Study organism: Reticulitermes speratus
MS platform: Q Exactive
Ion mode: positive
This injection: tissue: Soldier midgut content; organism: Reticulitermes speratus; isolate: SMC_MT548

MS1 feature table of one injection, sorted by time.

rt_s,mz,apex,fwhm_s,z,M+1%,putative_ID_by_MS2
1075,366.2315,1.5e5,10,-,-,
1077,282.2792,1.5e7,10,1,20,
1077,563.5514,1.9e6,9,1,34,
1077,299.3058,2.7e5,10,1,24,
1077,265.2526,2.3e5,10,-,-,
1097,634.4083,3.4e5,48,1,40,
1112,360.9903,1.5e5,8,1,15,
1123,282.2791,1.7e5,22,1,19,C18H36NO+
1148,308.2946,2.2e5,10,1,19,
1157,436.3786,2.9e5,11,1,45,
1179,431.3844,4.8e5,10,1,21,
1179,271.2267,1.4e5,12,1,18,
1179,226.1802,1.3e5,10,-,-,
1181,228.1959,1.6e6,10,1,16,
1181,424.2824,9.5e5,10,1,21,
1181,408.3085,6.0e5,10,1,23,
1181,244.1907,1.5e5,10,-,-,C13H26NO3+
1204,384.3472,3.6e5,55,1,29,C23H46NO3+
1211,419.3155,1.7e5,7,1,30,
1213,379.0136,2.5e5,57,-,-,
1213,338.3417,2.2e5,60,-,-,
1227,534.3563,2.3e5,13,1,38,LPE 22:2; C27H52NO7P [M+H]+
1241,334.3104,2.4e5,11,1,26,C22H40NO+
1246,678.4710,2.1e5,24,1,34,C35H69NO9P+
1248,228.1959,1.1e6,11,1,15,
1248,424.2824,7.7e5,11,1,24,
1248,244.1907,5.9e5,11,1,16,
1248,408.3085,4.5e5,12,1,24,
1248,431.3844,3.9e5,11,1,27,
1271,584.3327,3.9e5,12,1,39,
1272,562.3507,2.3e6,11,1,31,C28H53NO8P+
1272,600.3069,1.8e5,12,1,35,
1272,534.3560,1.4e5,9,1,26,LPE 22:2; C27H52NO7P [M+H]+
1276,628.1953,1.2e5,18,1,61,
1286,471.3008,1.5e5,13,1,30,
1286,636.4239,1.4e5,24,1,36,
1293,284.2948,7.2e5,13,1,20,
1321,550.3507,2.5e5,11,1,32,C27H53NO8P+
1327,310.3103,1.9e6,12,1,22,
1331,456.2899,1.3e5,11,1,34,
1342,902.3962,1.1e7,9,1,59,
1342,885.3678,3.3e6,9,1,59,
1342,923.3251,2.1e6,11,1,66,
1342,907.3509,1.6e6,9,1,58,
1342,930.4272,3.5e5,13,1,59,
1342,902.8975,1.8e5,7,-,-,
1368,429.2402,9.5e5,42,1,28,
1369,391.2843,5.1e6,59,1,27,
1369,413.2663,7.4e5,40,1,28,
1369,436.3422,2.8e5,16,1,32,
1391,336.3260,1.6e6,12,1,26,C22H41NO [M+H]+
1398,371.3156,2.0e5,32,1,30,C22H43O4+
1398,388.3422,1.4e5,15,1,22,C22H46NO4+
1400,452.2029,2.0e5,2354,-,-,C21H30N3O8+
1405,478.1784,1.4e5,12,1,46,
1466,702.2141,1.6e5,11,1,65,
1476,491.4573,7.3e5,11,1,35,C31H59N2O2+
1476,531.4503,1.2e5,9,1,42,
1505,638.3375,4.8e5,10,1,34,
1505,659.2674,1.5e5,11,1,34,
1505,621.3103,1.4e5,10,1,40,
1529,301.1260,1.2e5,1412,-,-,
1540,493.3501,2.5e5,22,1,38,
1540,478.4257,1.5e5,12,1,40,
1540,312.3259,1.3e5,12,1,21,
1542,488.3949,2.0e6,20,1,30,
1542,419.3156,9.0e5,69,-,-,
1542,509.3243,4.3e5,20,1,29,
1542,499.3321,2.5e5,13,1,25,
1542,327.2529,1.8e5,22,1,24,
1543,518.3631,1.7e5,11,1,40,
1543,475.3577,1.4e5,15,1,27,
1551,491.4572,4.2e5,13,1,30,
1553,420.3190,3.1e5,62,-,-,
1553,511.3688,1.5e5,11,-,-,
1555,338.3418,6.9e7,11,1,24,
1555,675.6768,1.0e7,9,1,50,
1555,355.3682,1.9e6,11,1,25,
1555,321.3151,6.4e5,13,1,26,C22H41O+
1555,360.3235,4.7e5,9,1,26,
1555,422.2940,3.0e5,9,1,24,
1555,497.3162,2.5e5,13,1,33,
1555,445.7900,2.5e5,15,-,-,
1555,451.4260,1.7e5,11,-,-,
1555,490.2816,1.6e5,9,-,-,
1555,377.3011,1.3e5,9,-,-,
1557,338.3634,3.8e5,11,-,-,
1557,376.2975,2.7e5,13,-,-,
1557,338.2733,1.5e5,11,-,-,
1557,482.3522,1.3e5,13,-,-,
1559,338.4068,1.6e5,15,-,-,
1559,511.8297,1.3e5,19,-,-,
1573,441.2976,1.8e5,60,-,-,
1575,457.2716,2.4e5,64,1,34,
1578,492.4414,7.1e5,11,1,31,C31H58NO3+
1598,338.3417,6.7e5,13,1,24,
1610,552.1972,1.3e5,10,1,49,
1624,934.6418,1.7e5,10,1,60,
1631,776.2332,1.3e5,12,-,-,
1634,547.5200,1.4e5,12,1,42,
1653,492.4414,2.9e5,13,1,32,
1678,801.5535,4.3e5,11,1,52,
1680,822.4826,1.9e5,11,1,52,
1707,677.4335,2.6e6,11,1,47,
1707,694.4602,2.4e6,11,1,44,
1707,715.3894,5.9e5,11,1,48,
1707,699.4154,3.6e5,11,1,43,
1707,722.4914,1.3e5,12,1,47,
1742,427.3783,4.9e6,16,1,28,C26H51O4+
1742,465.3342,1.8e6,16,1,29,
1742,472.4361,3.1e5,16,1,29,
1744,444.4049,7.3e6,16,1,29,C26H54NO4+
1744,449.3601,1.4e6,16,1,29,
1753,462.1468,9.2e6,13,1,42,
1753,445.1201,1.5e6,13,1,38,
1753,466.1403,2.1e5,11,1,27,
1757,340.3574,3.4e5,12,1,22,
1760,366.3730,1.3e6,13,1,24,
1766,675.5443,1.7e5,14,1,48,SM 32:1;O2; C37H75N2O6P [M+H]+
1774,876.5609,1.8e5,11,1,47,
1776,886.4012,5.5e6,11,1,58,
1776,907.3301,3.0e6,11,1,61,
1776,869.3733,2.7e6,11,1,65,
1776,891.3559,1.5e6,11,1,59,
1778,914.4319,2.7e5,10,1,68,
1821,832.5706,1.8e5,39,1,49,
1824,712.5135,1.7e5,10,1,36,PG 30:0; C36H71O10P [M+NH4]+
1829,662.4760,1.3e5,12,1,48,PE 30:1; C35H68NO8P [M+H]+
1838,730.5389,4.0e5,15,1,43,PC 32:2; C40H76NO8P [M+H]+
1849,808.5708,2.7e5,20,1,46,
1855,852.5607,1.9e5,13,1,53,PI 34:2; C43H79O13P [M+NH4]+
1866,902.5768,8.7e5,11,1,50,C47H85NO13P+
1866,907.5317,2.5e5,10,1,56,C47H81O13P [M+Na]+
1866,923.5050,2.0e5,10,1,51,
1874,701.5598,4.9e5,15,1,41,SM 34:2;O2; C39H77N2O6P [M+H]+
1874,688.4918,1.8e5,12,1,34,
1876,878.5766,1.5e6,12,1,55,PI 36:3; C45H81O13P [M+NH4]+
1876,883.5317,4.3e5,12,1,50,C45H81O13P [M+Na]+
1876,899.5045,3.3e5,12,1,46,
1876,861.5506,1.2e5,13,1,55,
1879,834.5864,6.2e5,19,1,46,
1879,756.5545,4.7e5,17,1,45,PC 34:3; C42H78NO8P [M+H]+
1890,744.5547,1.8e5,23,-,-,
1892,573.9005,9.9e5,7,-,-,
1894,806.5703,4.5e5,16,1,52,PC 38:6; C46H80NO8P [M+H]+
1897,661.5284,1.6e5,25,1,44,
1906,782.5703,1.9e6,15,1,49,
1906,643.5178,3.1e5,17,1,41,
1912,792.5394,4.6e5,19,1,49,
1912,573.9007,3.4e5,8,1,26,
1914,1210.8152,3.3e5,10,1,80,
1915,576.4628,1.4e5,11,1,34,
1919,834.5864,7.3e5,22,1,46,
1921,574.4833,1.3e5,10,1,39,
1921,766.5251,1.3e5,18,1,50,
1923,546.4520,5.5e6,10,1,37,
1923,567.3813,3.4e6,12,1,33,
1923,528.4180,3.1e6,11,-,-,
1923,529.4242,2.6e6,10,1,31,
1923,551.4072,2.1e6,10,1,35,
1923,706.5388,3.4e5,11,1,39,PC 30:0; C38H76NO8P [M+H]+
1928,764.5225,1.4e5,12,1,76,PE 38:6; C43H74NO8P [M+H]+
1930,536.1661,5.4e7,10,1,52,
1930,519.1392,4.7e5,10,1,39,
1930,281.0483,2.2e5,10,-,-,
1930,537.1239,2.0e5,10,-,-,
1930,796.5853,1.9e5,12,1,42,
1930,503.1075,1.7e5,10,-,-,
1932,703.5753,1.9e6,12,1,44,
1932,904.5924,3.7e5,10,1,46,PI 38:4; C47H83O13P [M+NH4]+
1932,536.1233,3.4e5,10,1,54,
1932,702.5082,1.5e5,12,1,60,
1932,909.5467,1.4e5,8,-,-,
1933,725.5575,2.4e5,15,1,48,
1937,770.5698,1.8e5,21,1,51,C43H81NO8P+
1942,740.5231,8.0e5,12,1,50,PE 36:4; C41H74NO8P [M+H]+
1942,762.5049,1.8e5,12,1,53,
1946,732.5546,2.3e6,21,1,43,
1947,754.5365,1.6e5,15,1,39,
1949,792.5394,5.9e5,17,1,46,
1949,814.5215,1.4e5,15,1,38,
1953,854.5762,1.5e5,13,1,44,PI 34:1; C43H81O13P [M+NH4]+
1957,690.5073,3.9e5,14,1,41,
1961,606.4863,2.9e5,12,1,40,
1961,683.4888,1.2e5,16,1,41,
1963,645.5335,8.9e5,19,1,44,
1963,667.5156,1.9e5,26,1,52,
1965,785.5893,1.2e5,16,-,-,
1969,569.3970,1.1e6,10,1,39,
1969,530.4334,9.8e5,10,-,-,
1969,531.4396,7.9e5,10,1,28,
1971,548.4678,1.9e6,10,1,37,
1971,880.5922,1.3e6,12,1,45,PI 36:2; C45H83O13P [M+NH4]+
1971,553.4230,5.9e5,10,1,39,
1971,413.3778,5.0e5,12,1,36,
1971,885.5473,4.0e5,12,1,50,C45H83O13P [M+Na]+
1971,901.5206,2.7e5,12,1,55,
1971,720.5542,2.2e5,20,1,43,PC 31:0; C39H78NO8P [M+H]+
1977,782.5702,8.2e5,17,1,47,
1979,690.5075,1.5e6,14,1,46,
1979,717.5911,3.7e5,20,1,46,SM 35:1;O2; C40H81N2O6P [M+H]+
1979,712.4894,3.4e5,12,1,43,
1979,728.4633,2.0e5,12,1,40,
1983,909.5479,2.5e5,10,1,56,
1983,925.5207,1.7e5,10,1,57,
1983,705.5914,1.4e5,20,1,52,SM 34:0;O2; C39H81N2O6P [M+H]+
1985,758.5702,6.5e6,17,1,48,PC 34:2; C42H80NO8P [M+H]+
1985,560.4678,1.3e6,10,1,40,
1985,581.3970,9.5e5,12,1,39,
1985,542.4334,8.6e5,10,-,-,
1985,904.5923,8.3e5,12,1,54,
1985,543.4394,6.1e5,12,1,26,
1985,565.4230,5.1e5,12,1,39,
1985,780.5521,3.9e5,17,1,50,C44H78NO8P [M+H]+
1988,796.5265,2.6e5,17,1,45,
1988,668.6195,1.6e5,12,1,42,
1990,702.5884,3.6e5,13,1,43,C40H80NO8+
1990,724.5704,2.2e5,11,1,49,
1990,740.5477,1.5e5,10,1,61,
1992,746.5703,1.1e6,20,1,43,
1994,880.5922,1.1e6,12,1,55,PI 36:2; C45H83O13P [M+NH4]+
1994,885.5471,3.6e5,12,1,38,C45H83O13P [M+Na]+
1994,901.5204,2.4e5,12,1,50,
1994,863.5655,1.3e5,12,1,42,
1996,808.5859,2.2e6,14,1,50,
1996,830.5679,1.5e5,14,1,48,
2000,789.5478,1.8e5,39,-,-,
2002,836.6015,1.7e5,14,1,57,
2006,806.5677,1.7e6,13,1,48,
2006,822.5419,1.4e6,13,1,46,
2006,874.5554,2.0e5,13,1,76,
2006,784.5108,1.8e5,13,-,-,
2006,943.5591,1.5e5,13,1,47,
2006,890.5293,1.3e5,13,1,58,
2008,784.5861,3.1e7,13,1,48,
2008,868.5381,1.3e5,13,1,73,
2010,659.5493,2.4e5,21,1,46,
2010,740.5226,2.3e5,14,1,54,
2010,812.5451,1.9e5,27,1,62,
2013,544.4491,3.4e5,12,-,-,
2015,583.4127,5.2e5,12,1,31,
2015,545.4559,4.4e5,12,1,30,
2015,562.4833,4.1e5,12,1,42,
2015,788.5450,4.0e5,54,-,-,PS 36:2; C42H78NO10P [M+H]+
2015,567.4388,2.3e5,12,1,33,
2015,592.5071,1.4e5,15,1,38,
2021,716.5232,1.7e6,16,1,47,C39H75NO8P+
2021,738.5051,3.7e5,14,1,43,C39H74NO8P [M+Na]+
2021,754.4787,2.6e5,16,1,51,
2023,704.5231,3.6e5,18,1,40,
2025,729.5914,9.0e5,29,1,46,SM 36:2;O2; C41H81N2O6P [M+H]+
2027,766.5389,1.3e6,12,1,55,C43H76NO8P [M+H]+
2027,798.6014,5.6e5,17,1,53,C45H85NO8P+
2027,788.5179,1.8e5,8,-,-,
2029,620.5017,2.7e5,12,1,40,
2029,804.4944,1.9e5,12,1,45,
2031,794.5585,1.6e5,15,1,47,
2037,772.5858,1.6e6,19,1,43,C43H83NO8P+
2037,836.6016,2.2e5,12,1,35,
2040,742.5391,1.4e7,11,1,45,
2040,764.5207,2.8e6,11,1,45,
2040,780.4946,2.0e6,11,1,45,
2040,802.4769,4.8e5,11,1,42,
2040,786.5024,4.2e5,11,1,47,
2040,826.4922,2.5e5,13,1,36,
2040,848.4735,1.6e5,11,1,49,
2040,601.5201,1.2e5,13,1,49,
2041,818.4509,1.4e5,13,1,51,
2044,671.5493,3.5e5,26,1,36,
2044,734.5704,2.8e5,14,1,45,
2044,518.4936,2.0e5,12,1,47,
2048,689.5599,2.3e5,20,1,44,
2050,1194.8203,8.0e5,10,1,74,
2050,704.5231,2.5e5,12,1,39,
2050,1215.7497,2.0e5,10,1,76,
2060,810.6015,5.0e5,16,1,52,PC 38:4; C46H84NO8P [M+H]+
2064,610.1847,1.0e7,10,1,59,
2064,866.6133,2.4e5,12,1,46,
2064,849.5865,1.7e5,10,1,58,
2066,734.5702,9.3e5,14,1,41,
2066,794.5549,2.2e5,10,1,44,
2068,752.5208,1.3e5,14,1,49,
2070,730.5389,7.0e5,14,1,44,PC 32:2; C40H76NO8P [M+H]+
2072,484.4515,1.9e5,11,1,28,C33H58NO+
2074,794.6065,1.5e5,17,1,52,PC O-38:5; C46H84NO7P [M+H]+
2078,731.6069,1.5e6,27,1,46,SM 36:1;O2; C41H83N2O6P [M+H]+
2078,753.5894,1.5e5,27,1,50,
2078,692.5233,1.2e5,10,-,-,
2078,625.4803,1.2e5,10,1,37,
2080,769.5601,1.3e5,25,1,41,
2082,882.6078,4.6e5,10,1,41,
2082,850.5553,3.4e5,10,1,57,
2082,760.5137,2.4e5,12,-,-,
2082,771.5746,1.9e5,10,2,86,
2082,887.5635,1.5e5,10,1,52,
2082,760.5285,1.4e5,10,-,-,
2084,760.5861,4.0e7,12,1,47,PC 34:1; C42H82NO8P [M+H]+
2084,782.5676,2.5e6,12,1,46,C42H82NNaO8P+
2084,798.5416,2.2e6,12,1,47,
2084,866.5297,2.7e5,12,1,55,
2084,844.5379,2.2e5,12,1,52,
2084,882.4950,1.7e5,12,-,-,
2084,399.7695,1.7e5,15,2,31,
2084,880.5420,1.5e5,15,1,46,
2084,919.5604,1.4e5,15,-,-,
2086,770.6061,3.0e5,15,1,35,
2086,743.6077,1.6e5,18,1,59,SM 37:2;O2; C42H83N2O6P [M+H]+
2090,768.5535,1.5e5,15,-,-,
2093,750.5444,3.0e5,10,1,45,
2095,719.5424,3.1e5,13,-,-,
2095,740.5212,2.0e5,10,-,-,
2095,605.3159,1.3e5,11,-,-,
2099,538.5198,6.7e5,13,1,44,
2099,870.5544,4.1e5,12,1,54,
2099,786.5412,2.8e5,15,-,-,
2099,576.4759,2.5e5,13,1,58,
2099,692.5236,2.1e5,8,-,-,PE 32:0; C37H74NO8P [M+H]+
2101,786.6019,7.7e7,12,1,50,PC 36:2; C44H84NO8P [M+H]+
2101,824.5573,4.6e6,12,1,51,
2101,808.5832,4.3e6,15,1,46,
2101,797.5922,5.1e5,9,2,69,
2101,876.5720,4.5e5,15,1,50,
2101,892.5465,4.2e5,12,1,59,
2101,809.0845,3.9e5,9,-,-,
2101,886.5285,2.8e5,10,1,77,
2101,945.5756,2.6e5,12,1,78,
2101,560.5023,2.2e5,15,1,55,
2101,924.4835,1.8e5,15,1,38,
2101,407.4246,1.6e5,12,1,30,
2101,423.2752,1.5e5,51,-,-,
2101,885.5280,1.5e5,12,-,-,
2101,805.5760,1.4e5,10,2,112,
2101,711.5205,1.2e5,21,1,45,
2103,457.1583,3.0e5,1563,-,-,
2103,816.5717,2.3e5,12,2,111,
2103,908.5121,2.2e5,12,-,-,
2103,412.7775,1.9e5,15,2,43,
2103,906.5587,1.7e5,17,1,62,
2103,882.5163,1.4e5,9,1,58,
2103,425.4356,1.3e5,11,-,-,
2106,532.4729,5.4e6,11,1,37,
2106,553.4021,4.6e6,13,1,39,
2106,515.4454,2.6e6,11,1,32,
2106,537.4282,2.0e6,13,1,41,
2106,514.4384,1.9e6,11,-,-,
2106,748.5853,4.4e5,21,1,53,PC 33:0; C41H82NO8P [M+H]+
2107,673.5651,6.0e5,28,1,45,
2107,752.5596,4.2e5,11,1,49,
2107,812.5439,2.3e5,17,-,-,
2107,695.5465,1.6e5,26,1,56,
2110,790.5598,6.9e5,37,1,51,
2110,726.5443,2.6e5,13,1,45,
2112,810.6009,1.7e6,15,1,45,PC 38:4; C46H84NO8P [M+H]+
2112,732.5538,1.8e5,13,1,50,
2112,603.4393,1.7e5,13,1,34,
2112,540.5354,1.5e5,13,1,35,
2112,848.5566,1.4e5,11,1,47,
2112,840.4473,1.3e5,13,1,42,
2114,718.5391,1.2e7,11,1,44,
2114,740.5209,2.3e6,13,1,43,C39H76NO8P [M+Na]+
2114,756.4948,1.7e6,13,1,45,
2114,778.4775,4.9e5,13,1,38,
2114,762.5028,3.5e5,13,1,46,
2114,794.4502,1.4e5,13,1,49,
2114,577.5207,1.3e5,13,-,-,
2114,818.4626,1.2e5,11,-,-,
2116,576.4992,1.6e5,11,-,-,
2116,802.4904,1.6e5,13,1,40,
2118,745.6212,4.5e5,21,1,41,SM 37:1;O2; C42H85N2O6P [M+H]+
2120,774.6017,4.3e6,21,1,49,
2120,800.6167,8.2e5,17,1,57,
2120,728.5594,5.3e5,11,1,52,
2120,772.5852,1.6e5,17,1,45,
2123,796.5835,2.5e5,19,-,-,
2124,625.4269,7.0e5,11,1,45,
2124,609.4528,4.2e5,11,1,36,
2124,812.5551,2.1e5,13,-,-,
2127,587.4709,2.5e6,11,1,38,
2127,812.6170,8.9e5,15,1,39,PC 38:3; C46H86NO8P [M+H]+
2129,701.4101,8.1e6,11,1,50,
2129,685.4359,2.0e6,11,1,42,
2129,708.5124,9.5e5,11,1,61,
2129,694.4970,3.1e5,11,1,52,
2129,758.5698,2.7e5,11,1,51,
2129,1342.9288,2.1e5,9,1,110,
2129,445.7900,1.8e5,21,-,-,
2129,607.3923,1.8e5,11,-,-,
2129,603.4397,1.7e5,11,-,-,
2129,726.4625,1.5e5,11,1,61,
2131,744.5548,5.8e7,11,1,44,
2131,680.4809,2.8e7,11,1,46,
2131,663.4543,2.2e7,11,1,45,
2131,766.5362,7.5e6,13,1,45,
2131,782.5103,7.3e6,11,1,47,
2131,723.5121,1.5e6,11,1,56,
2131,804.4926,9.7e5,16,1,41,
2131,1488.1029,8.1e5,11,1,107,
2131,603.5355,6.8e5,11,1,38,C39H72O5 [M+H-H2O]+
2131,788.5181,6.7e5,17,1,68,
2131,828.5081,5.8e5,13,1,50,
